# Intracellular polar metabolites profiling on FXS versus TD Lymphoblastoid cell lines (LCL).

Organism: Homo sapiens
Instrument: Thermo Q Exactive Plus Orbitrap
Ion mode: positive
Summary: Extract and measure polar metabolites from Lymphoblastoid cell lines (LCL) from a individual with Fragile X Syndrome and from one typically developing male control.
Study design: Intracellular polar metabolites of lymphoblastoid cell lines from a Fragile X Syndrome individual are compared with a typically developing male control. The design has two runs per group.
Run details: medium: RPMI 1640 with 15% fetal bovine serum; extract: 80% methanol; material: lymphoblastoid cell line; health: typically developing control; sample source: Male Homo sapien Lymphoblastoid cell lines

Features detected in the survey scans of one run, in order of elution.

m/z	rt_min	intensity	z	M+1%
131.163	1.26	3.6e5	-	-
169.134	1.26	1.9e5	-	-
210.197	1.26	8.8e4	-	-
292.073	1.26	3.6e4	-	-
186.149	1.26	3.5e4	-	-
165.139	1.26	3.4e4	-	-
202.144	1.26	3.0e4	-	-
409.183	1.26	2.9e4	-	-
393.297	1.26	2.6e4	-	-
141.091	1.26	2.5e4	-	-
150.113	1.26	2.3e4	-	-
95.061	1.29	4.2e5	-	-
114.092	1.29	3.9e5	-	-
140.034	1.29	6.4e4	-	-
188.176	1.29	4.0e4	-	-
227.117	1.29	3.4e4	-	-
143.154	1.29	3.2e4	-	-
212.165	1.29	3.2e4	-	-
206.118	1.29	3.1e4	-	-
188.107	1.31	3.6e4	-	-
217.159	1.31	3.3e4	-	-
107.086	1.31	2.7e4	-	-
204.066	1.33	5.2e4	-	-
237.185	1.33	3.9e4	-	-
197.129	1.33	3.3e4	-	-
195.138	1.33	2.8e4	-	-
89.108	1.33	2.8e4	-	-
104.072	1.36	3.9e5	-	-
235.169	1.36	4.0e4	-	-
198.113	1.36	3.9e4	-	-
201.164	1.36	3.5e4	-	-
256.263	1.36	3.4e4	-	-
199.170	1.36	3.2e4	-	-
296.052	1.36	2.9e4	-	-
220.040	1.38	2.5e5	-	-
233.915	1.38	6.9e4	-	-
170.065	1.38	5.6e4	-	-
130.065	1.38	4.4e4	-	-
144.066	1.38	4.4e4	-	-
204.051	1.38	4.2e4	-	-
327.381	1.38	3.4e4	-	-
226.987	1.43	4.6e4	-	-
89.060	1.43	3.7e4	-	-
168.102	1.43	3.7e4	-	-
94.046	1.43	3.4e4	-	-
304.300	1.43	3.3e4	-	-
164.070	1.43	3.0e4	-	-
173.129	1.43	2.4e4	-	-
175.090	1.43	2.3e4	-	-
238.199	1.46	1.2e5	-	-
222.149	1.46	3.8e4	-	-
262.144	1.46	3.1e4	-	-
192.102	1.46	3.1e4	-	-
139.112	1.46	2.8e4	-	-
166.065	1.46	2.3e4	-	-
148.087	1.48	3.5e4	-	-
105.104	1.50	2.2e5	-	-
78.956	1.50	1.7e5	-	-
182.085	1.50	1.5e5	-	-
94.930	1.50	8.0e4	-	-
87.068	1.50	7.0e4	-	-
235.913	1.50	5.9e4	-	-
154.050	1.50	5.5e4	-	-
159.149	1.50	4.9e4	-	-
153.066	1.50	4.2e4	-	-
151.123	1.50	4.1e4	-	-
115.095	1.50	4.0e4	-	-
163.098	1.50	4.0e4	-	-
145.979	1.50	3.9e4	-	-
166.975	1.50	3.9e4	-	-
212.149	1.50	3.8e4	-	-
140.071	1.50	3.6e4	-	-
184.133	1.50	3.1e4	-	-
70.066	1.50	3.1e4	-	-
164.093	1.50	3.1e4	-	-
138.128	1.50	2.6e4	-	-
141.114	1.50	2.4e4	-	-
101.108	1.53	3.7e5	-	-
182.190	1.53	2.7e5	-	-
197.165	1.53	9.9e4	-	-
185.111	1.53	4.8e4	-	-
125.082	1.53	4.8e4	-	-
148.090	1.53	4.4e4	-	-
231.120	1.53	3.5e4	-	-
214.253	1.53	3.2e4	-	-
163.087	1.53	2.9e4	-	-
150.055	1.53	2.6e4	-	-
131.163	1.55	3.2e5	-	-
98.072	1.55	1.8e5	-	-
104.096	1.55	1.4e5	-	-
149.074	1.55	1.0e5	-	-
104.118	1.55	9.7e4	-	-
121.105	1.55	8.6e4	-	-
157.080	1.55	6.7e4	-	-
126.103	1.55	4.4e4	-	-
188.107	1.55	4.3e4	-	-
198.149	1.55	3.5e4	-	-
224.128	1.55	3.4e4	-	-
162.113	1.55	3.1e4	-	-
190.159	1.55	3.1e4	-	-
